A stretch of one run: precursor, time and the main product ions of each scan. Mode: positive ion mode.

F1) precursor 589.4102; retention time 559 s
(587.875 | 40) (565.375 | 47) (564.379 | 38) (563.378 | 72) (505.334 | 65) (447.296 | 83) (410.256 | 60) (391.234 | 51) (389.254 | 100) (331.211 | 91) (255.161 | 47) (157.126 | 38) (133.090 | 62) (117.094 | 61)

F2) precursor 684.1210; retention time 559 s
(684.121 | 100) (621.421 | 9) (607.393 | 10) (563.380 | 14) (505.331 | 18) (491.313 | 10) (447.293 | 18) (389.251 | 12) (175.136 | 20) (157.127 | 10) (133.090 | 14) (117.095 | 26) (99.085 | 13) (81.037 | 10)

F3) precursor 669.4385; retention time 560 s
(669.439 | 100) (666.421 | 6) (621.415 | 5) (563.370 | 6) (505.335 | 8) (447.291 | 10) (393.211 | 5) (389.247 | 9) (175.137 | 8) (157.127 | 5) (133.089 | 7) (117.096 | 14) (115.079 | 8) (87.049 | 14)

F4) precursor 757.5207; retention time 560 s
(757.519 | 100) (737.502 | 9) (679.461 | 8) (621.418 | 10) (563.376 | 9) (505.333 | 12) (447.293 | 14) (389.251 | 11) (233.176 | 7) (186.128 | 7) (175.137 | 12) (157.126 | 7) (157.109 | 5) (117.095 | 14)

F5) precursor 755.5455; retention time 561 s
(737.503 | 35) (679.457 | 49) (621.419 | 50) (563.377 | 60) (505.333 | 58) (447.293 | 62) (389.252 | 58) (233.177 | 42) (186.128 | 38) (175.136 | 64) (157.125 | 33) (117.095 | 100) (115.079 | 28) (99.085 | 31)

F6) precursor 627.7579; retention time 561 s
(625.415 | 76) (625.082 | 90) (624.745 | 72) (624.657 | 27) (624.401 | 33) (563.376 | 55) (505.333 | 42) (447.293 | 54) (389.249 | 35) (313.199 | 27) (233.178 | 45) (175.137 | 38) (117.095 | 100) (115.080 | 27)

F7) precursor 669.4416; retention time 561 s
(669.440 | 100) (621.419 | 11) (563.379 | 11) (527.332 | 6) (505.335 | 16) (447.294 | 14) (393.213 | 6) (389.249 | 12) (331.210 | 7) (175.137 | 12) (133.090 | 9) (117.095 | 15) (99.085 | 7) (87.049 | 11)

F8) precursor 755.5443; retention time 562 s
(737.501 | 32) (679.458 | 35) (621.418 | 46) (563.375 | 48) (505.336 | 50) (447.292 | 65) (389.253 | 59) (233.176 | 48) (186.128 | 27) (175.136 | 62) (157.126 | 33) (157.107 | 28) (117.095 | 100) (115.079 | 30)

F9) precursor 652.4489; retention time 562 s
(650.101 | 45) (649.758 | 90) (649.420 | 100) (563.377 | 72) (505.331 | 87) (447.285 | 71) (389.248 | 78) (371.247 | 47) (349.183 | 46) (175.136 | 100) (157.129 | 42) (133.090 | 60) (117.095 | 94) (115.079 | 75)

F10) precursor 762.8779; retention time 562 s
(737.501 | 74) (679.462 | 69) (621.416 | 54) (563.374 | 63) (525.352 | 56) (505.334 | 73) (496.332 | 73) (467.312 | 96) (447.294 | 93) (438.289 | 91) (409.269 | 72) (233.178 | 77) (175.137 | 82) (117.095 | 100)

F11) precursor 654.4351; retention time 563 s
(654.433 | 100) (651.423 | 5) (621.416 | 9) (581.354 | 6) (563.372 | 7) (505.333 | 12) (447.291 | 10) (389.252 | 7) (371.237 | 5) (175.136 | 9) (157.107 | 6) (133.091 | 8) (117.095 | 11) (87.050 | 6)

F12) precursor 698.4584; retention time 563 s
(698.455 | 100) (696.721 | 5) (696.469 | 7) (696.214 | 11) (695.967 | 10) (505.331 | 4) (447.292 | 5) (233.177 | 4) (203.131 | 4) (175.136 | 4) (133.090 | 5) (117.095 | 8) (99.084 | 4) (87.049 | 16)

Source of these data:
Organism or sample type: Mus musculus
Instrument: impact
Time: day 3 post-infection
Infection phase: post
Method: LC-MS C18 positive ESI, maXis Impact
Latitude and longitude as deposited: 32.84 N, 117.26 W
Treatment: Trypanosoma cruzi infection (CL+Luc)
Extract: 50% methanol
Health: Chagas disease (infected)
Material: feces
